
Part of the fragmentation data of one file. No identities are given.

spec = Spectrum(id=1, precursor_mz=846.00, peaks={67.000: 100, 81.000: 81, 73.000: 64, 82.000: 62, 68.000: 59, 235.000: 43, 233.000: 43, 95.000: 27, 96.000: 27, 163.000: 22, 110.000: 21, 125.000: 20, 111.000: 19, 109.000: 16, 127.000: 16, 237.000: 14, 123.000: 12, 124.000: 11, 112.000: 11, 162.000: 10, 150.000: 10, 137.000: 10, 164.000: 10, 126.000: 10, 149.000: 9, 63.000: 9, 128.000: 9, 159.000: 9, 199.000: 8, 151.000: 8, 197.000: 8, 89.000: 8, 234.000: 8, 138.000: 7, 271.000: 7, 115.000: 6})

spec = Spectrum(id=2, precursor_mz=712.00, peaks={300.000: 100, 306.000: 80, 314.000: 62, 376.000: 60, 276.000: 57, 271.000: 54, 279.000: 51, 308.000: 45, 313.000: 44, 286.000: 43, 315.000: 40, 277.000: 39, 386.000: 38, 378.000: 37, 273.000: 36, 388.000: 36, 139.000: 35, 299.000: 35, 374.000: 34, 304.000: 34, 125.000: 33, 244.000: 30, 281.000: 30, 348.000: 27, 278.000: 25, 285.000: 25, 351.000: 24, 269.000: 23, 283.000: 23, 380.000: 21, 377.000: 20, 267.000: 20, 384.000: 20, 113.000: 19, 284.000: 19, 390.000: 17})

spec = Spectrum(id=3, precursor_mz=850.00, peaks={67.000: 100, 81.000: 67, 410.000: 59, 412.000: 52, 77.000: 49, 359.000: 44, 76.000: 43, 324.000: 39, 80.000: 31, 296.000: 29, 414.000: 28, 322.000: 28, 93.000: 27, 281.000: 26, 408.000: 23, 279.000: 22, 357.000: 21, 244.000: 21, 334.000: 20, 298.000: 18, 259.000: 17, 203.000: 17, 209.000: 17, 130.000: 17, 205.000: 17, 118.000: 16, 295.000: 16, 287.000: 15, 297.000: 15, 149.000: 15, 187.000: 14, 262.000: 13, 197.000: 13, 336.000: 13, 280.000: 13, 106.000: 13})

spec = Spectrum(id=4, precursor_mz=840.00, peaks={410.000: 100, 412.000: 96, 76.000: 92, 414.000: 47, 296.000: 38, 99.000: 36, 408.000: 32, 298.000: 28, 112.000: 26, 62.000: 25, 149.000: 24, 295.000: 21, 334.000: 20, 211.000: 19, 297.000: 17, 206.000: 16, 333.000: 15, 281.000: 14, 288.000: 14, 208.000: 13, 294.000: 13, 413.000: 13, 416.000: 13, 86.000: 12, 107.000: 12, 203.000: 12, 261.000: 12, 336.000: 12, 340.000: 12, 78.000: 11, 77.000: 11, 244.000: 10, 411.000: 10, 331.000: 9, 64.000: 9, 338.000: 9})

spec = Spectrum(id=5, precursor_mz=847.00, peaks={75.000: 100, 195.000: 92, 123.000: 70, 113.000: 61, 63.000: 59, 139.000: 52, 130.000: 45, 62.000: 38, 95.000: 35, 298.000: 29, 269.000: 25, 224.000: 20, 80.000: 20, 284.000: 19, 124.000: 18, 289.000: 17, 368.000: 17, 326.000: 16, 308.000: 16, 254.000: 14, 324.000: 14, 366.000: 12, 252.000: 12, 296.000: 11, 422.000: 8, 486.000: 6, 488.000: 5, 484.000: 5, 266.000: 5, 369.000: 5, 490.000: 4, 370.000: 4, 367.000: 3, 387.000: 3, 483.000: 3, 546.000: 3})

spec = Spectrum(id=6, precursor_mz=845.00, peaks={340.000: 100, 74.000: 81, 342.000: 78, 169.000: 77, 108.000: 65, 338.000: 57, 143.000: 57, 180.000: 56, 151.000: 51, 167.000: 49, 62.000: 48, 171.000: 45, 178.000: 44, 104.000: 44, 179.000: 43, 177.000: 41, 165.000: 38, 193.000: 35, 191.000: 35, 344.000: 33, 203.000: 32, 76.000: 30, 261.000: 29, 205.000: 27, 98.000: 27, 131.000: 26, 195.000: 26, 201.000: 25, 341.000: 24, 86.000: 22, 170.000: 21, 189.000: 21, 87.000: 19, 245.000: 19, 275.000: 19, 213.000: 18})

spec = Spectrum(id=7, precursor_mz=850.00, peaks={105.000: 100, 107.000: 67, 120.000: 65, 131.000: 62, 157.000: 60, 85.000: 54, 374.000: 46, 143.000: 44, 201.000: 44, 165.000: 44, 203.000: 43, 376.000: 40, 187.000: 39, 158.000: 37, 147.000: 35, 179.000: 35, 96.000: 32, 152.000: 30, 178.000: 30, 173.000: 29, 205.000: 28, 161.000: 28, 109.000: 27, 145.000: 27, 128.000: 26, 180.000: 26, 372.000: 24, 127.000: 23, 235.000: 23, 134.000: 22, 446.000: 22, 215.000: 22, 185.000: 21, 110.000: 20, 196.000: 19, 444.000: 18})

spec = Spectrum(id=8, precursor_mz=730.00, peaks={498.000: 100, 214.000: 90, 500.000: 89, 496.000: 75, 178.000: 72, 179.000: 65, 428.000: 62, 426.000: 55, 108.000: 55, 144.000: 54, 142.000: 52, 215.000: 51, 502.000: 50, 107.000: 49, 356.000: 49, 143.000: 48, 213.000: 46, 358.000: 42, 120.000: 41, 430.000: 37, 177.000: 37, 499.000: 36, 96.000: 36, 216.000: 35, 497.000: 35, 249.000: 33, 286.000: 32, 180.000: 31, 212.000: 28, 501.000: 28, 248.000: 23, 250.000: 21, 494.000: 21, 424.000: 20, 354.000: 19, 284.000: 18})

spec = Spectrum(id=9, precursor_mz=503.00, peaks={290.000: 100, 288.000: 66, 292.000: 52, 218.000: 44, 220.000: 30, 183.000: 12, 253.000: 12, 294.000: 11, 291.000: 11, 255.000: 9, 219.000: 9, 327.000: 9, 254.000: 8, 182.000: 8, 252.000: 8, 217.000: 8, 289.000: 7, 293.000: 7, 146.000: 6, 181.000: 6, 165.000: 5, 222.000: 5, 329.000: 5, 449.000: 5, 147.000: 5, 277.000: 5, 166.000: 4, 447.000: 4, 221.000: 4, 148.000: 4, 185.000: 3, 201.000: 3, 216.000: 3, 133.000: 3, 391.000: 3, 393.000: 3})

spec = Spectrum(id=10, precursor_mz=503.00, peaks={290.000: 100, 292.000: 76, 288.000: 62, 218.000: 41, 220.000: 32, 253.000: 21, 294.000: 19, 255.000: 18, 165.000: 15, 183.000: 15, 254.000: 15, 252.000: 13, 146.000: 12, 291.000: 11, 182.000: 10, 217.000: 9, 293.000: 9, 85.000: 8, 181.000: 8, 166.000: 8, 219.000: 7, 97.000: 7, 199.000: 7, 133.000: 7, 132.000: 7, 147.000: 7, 107.000: 6, 277.000: 6, 222.000: 6, 148.000: 6, 327.000: 6, 366.000: 6, 329.000: 6, 120.000: 5, 185.000: 5, 201.000: 5})

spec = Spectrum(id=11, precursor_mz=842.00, peaks={360.000: 100, 358.000: 75, 76.000: 53, 123.000: 44, 449.000: 41, 447.000: 39, 86.000: 27, 376.000: 27, 391.000: 26, 91.000: 25, 393.000: 25, 62.000: 23, 451.000: 21, 378.000: 20, 136.000: 19, 138.000: 18, 167.000: 17, 139.000: 16, 395.000: 16, 88.000: 15, 160.000: 15, 195.000: 14, 233.000: 14, 174.000: 14, 412.000: 14, 135.000: 13, 194.000: 13, 63.000: 13, 125.000: 13, 211.000: 13, 106.000: 13, 414.000: 13, 445.000: 12, 97.000: 12, 187.000: 12, 377.000: 12})

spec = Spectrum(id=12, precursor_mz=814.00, peaks={306.000: 100, 304.000: 93, 308.000: 52, 101.000: 52, 286.000: 28, 376.000: 27, 240.000: 27, 243.000: 25, 251.000: 24, 302.000: 23, 185.000: 23, 116.000: 23, 378.000: 22, 305.000: 19, 245.000: 17, 374.000: 16, 227.000: 14, 314.000: 14, 233.000: 12, 340.000: 11, 380.000: 9, 276.000: 8, 273.000: 7, 341.000: 7, 428.000: 6, 342.000: 5, 430.000: 5, 260.000: 5, 283.000: 5, 432.000: 3, 284.000: 3, 313.000: 3, 426.000: 2, 339.000: 2, 412.000: 1, 434.000: 1})
